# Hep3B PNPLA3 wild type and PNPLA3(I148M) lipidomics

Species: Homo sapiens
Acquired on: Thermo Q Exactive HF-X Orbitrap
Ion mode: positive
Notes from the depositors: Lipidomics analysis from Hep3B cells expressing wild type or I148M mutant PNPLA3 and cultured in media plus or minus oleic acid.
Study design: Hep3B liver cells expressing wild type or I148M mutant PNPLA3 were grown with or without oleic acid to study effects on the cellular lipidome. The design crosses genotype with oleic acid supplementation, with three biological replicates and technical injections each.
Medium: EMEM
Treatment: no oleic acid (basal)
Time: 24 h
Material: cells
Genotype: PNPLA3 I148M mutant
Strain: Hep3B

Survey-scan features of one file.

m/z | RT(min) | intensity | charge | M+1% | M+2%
816.550 | 10.50 | 2.5e6 | 1 | 40 | -
797.530 | 10.50 | 2.3e6 | 1 | 50 | -
683.609 | 10.50 | 2.0e6 | - | - | -
651.534 | 10.50 | 9.6e5 | - | - | -
438.379 | 10.50 | 6.9e5 | - | - | -
790.591 | 10.51 | 5.9e5 | - | - | -
808.508 | 10.53 | 7.3e5 | - | - | -
1512.096 | 10.53 | 5.0e5 | - | - | -
690.541 | 10.54 | 1.1e6 | - | - | -
740.558 | 10.54 | 9.4e5 | - | - | -
873.549 | 10.56 | 4.3e6 | 1 | 49 | 15
747.562 | 10.56 | 2.0e6 | - | - | -
1478.112 | 10.56 | 1.2e6 | 1 | 91 | 56
895.532 | 10.56 | 8.5e5 | - | - | -
916.590 | 10.57 | 1.9e6 | - | - | -
639.533 | 10.57 | 1.9e6 | - | - | -
1576.116 | 10.57 | 1.3e6 | - | - | -
611.502 | 10.57 | 1.3e6 | - | - | -
227.070 | 10.57 | 1.2e6 | - | - | -
1483.116 | 10.57 | 1.1e6 | - | - | -
899.564 | 10.57 | 6.3e5 | - | - | -
1455.091 | 10.59 | 1.7e6 | 1 | 79 | -
788.532 | 10.59 | 1.5e6 | - | - | -
1513.097 | 10.59 | 6.1e5 | - | - | -
723.048 | 10.60 | 2.3e6 | - | - | -
1459.121 | 10.60 | 2.3e6 | 1 | 88 | 26
749.515 | 10.60 | 2.2e6 | - | - | -
703.923 | 10.60 | 2.0e6 | - | - | -
1076.841 | 10.60 | 1.5e6 | 2 | 116 | -
1428.123 | 10.62 | 4.0e6 | 1 | 101 | 43
811.530 | 10.62 | 3.9e6 | - | - | -
704.650 | 10.62 | 3.8e6 | - | - | -
1433.103 | 10.62 | 2.3e6 | 1 | 86 | 55
1485.132 | 10.62 | 1.7e6 | - | - | -
391.777 | 10.62 | 1.4e6 | - | - | -
1444.109 | 10.62 | 1.3e6 | - | - | -
1065.848 | 10.62 | 1.2e6 | 2 | 134 | -
1497.128 | 10.62 | 8.2e5 | - | - | -
685.568 | 10.63 | 3.7e6 | - | - | -
699.141 | 10.63 | 3.3e6 | - | - | -
710.076 | 10.63 | 3.2e6 | - | - | -
703.248 | 10.63 | 1.8e6 | - | - | -
722.547 | 10.63 | 1.6e6 | 1 | 53 | -
1467.105 | 10.63 | 1.5e6 | 1 | 70 | -
1422.105 | 10.63 | 7.2e5 | - | - | -
1445.127 | 10.65 | 5.1e6 | 1 | 66 | 49
1074.334 | 10.65 | 1.2e6 | - | - | -
704.237 | 10.65 | 9.2e5 | - | - | -
1417.632 | 10.65 | 8.6e5 | 2 | 133 | -
742.562 | 10.66 | 6.4e6 | 1 | 45 | -
703.517 | 10.66 | 6.0e6 | - | - | -
702.652 | 10.66 | 3.6e6 | - | - | -
703.460 | 10.66 | 2.4e6 | - | - | -
711.089 | 10.66 | 9.1e5 | - | - | -
793.544 | 10.66 | 8.8e5 | - | - | -
727.561 | 10.68 | 4.4e6 | - | - | -
376.395 | 10.68 | 3.9e6 | - | - | -
748.511 | 10.68 | 3.9e6 | - | - | -
569.542 | 10.68 | 3.0e6 | - | - | -
668.618 | 10.68 | 2.6e6 | - | - | -
686.570 | 10.68 | 1.3e6 | - | - | -
774.527 | 10.68 | 1.2e6 | - | - | -
563.504 | 10.68 | 1.2e6 | - | - | -
1531.115 | 10.68 | 9.6e5 | - | - | -
786.599 | 10.68 | 9.4e5 | - | - | -
1473.132 | 10.68 | 9.2e5 | - | - | -
661.529 | 10.69 | 4.7e6 | 1 | 30 | -
709.583 | 10.69 | 1.2e6 | - | - | -
775.536 | 10.69 | 1.1e6 | - | - | -
556.440 | 10.69 | 7.5e5 | - | - | -
908.616 | 10.71 | 3.5e6 | - | - | -
729.662 | 10.71 | 2.7e6 | - | - | -
776.580 | 10.71 | 2.6e6 | 1 | 54 | -
850.604 | 10.71 | 2.2e6 | - | - | -
1548.122 | 10.71 | 1.2e6 | - | - | -
702.535 | 10.71 | 1.2e6 | - | - | -
644.493 | 10.71 | 9.8e5 | - | - | -
699.604 | 10.71 | 9.8e5 | - | - | -
665.655 | 10.72 | 6.3e6 | 1 | 48 | -
806.480 | 10.72 | 4.9e6 | 1 | 54 | -
844.526 | 10.72 | 4.3e6 | 1 | 42 | -
806.498 | 10.72 | 4.1e6 | - | - | -
745.655 | 10.72 | 2.7e6 | - | - | -
1550.117 | 10.72 | 1.6e6 | 1 | 91 | -
1536.098 | 10.72 | 1.4e6 | 1 | 126 | -
438.378 | 10.72 | 7.2e5 | - | - | -
667.614 | 10.74 | 4.5e6 | - | - | -
1562.113 | 10.74 | 2.6e6 | 1 | 87 | -
1588.131 | 10.74 | 2.5e6 | 1 | 78 | 66
814.321 | 10.74 | 1.8e6 | - | - | -
1576.129 | 10.74 | 1.4e6 | 1 | 114 | -
799.530 | 10.74 | 1.2e6 | - | - | -
201.644 | 10.74 | 1.0e6 | - | - | -
718.645 | 10.74 | 7.9e5 | - | - | -
201.894 | 10.74 | 7.7e5 | - | - | -
799.914 | 10.75 | 3.8e6 | - | - | -
813.308 | 10.75 | 3.6e6 | - | - | -
909.620 | 10.75 | 2.0e6 | - | - | -
800.906 | 10.75 | 1.8e6 | - | - | -
805.555 | 10.75 | 1.7e6 | - | - | -
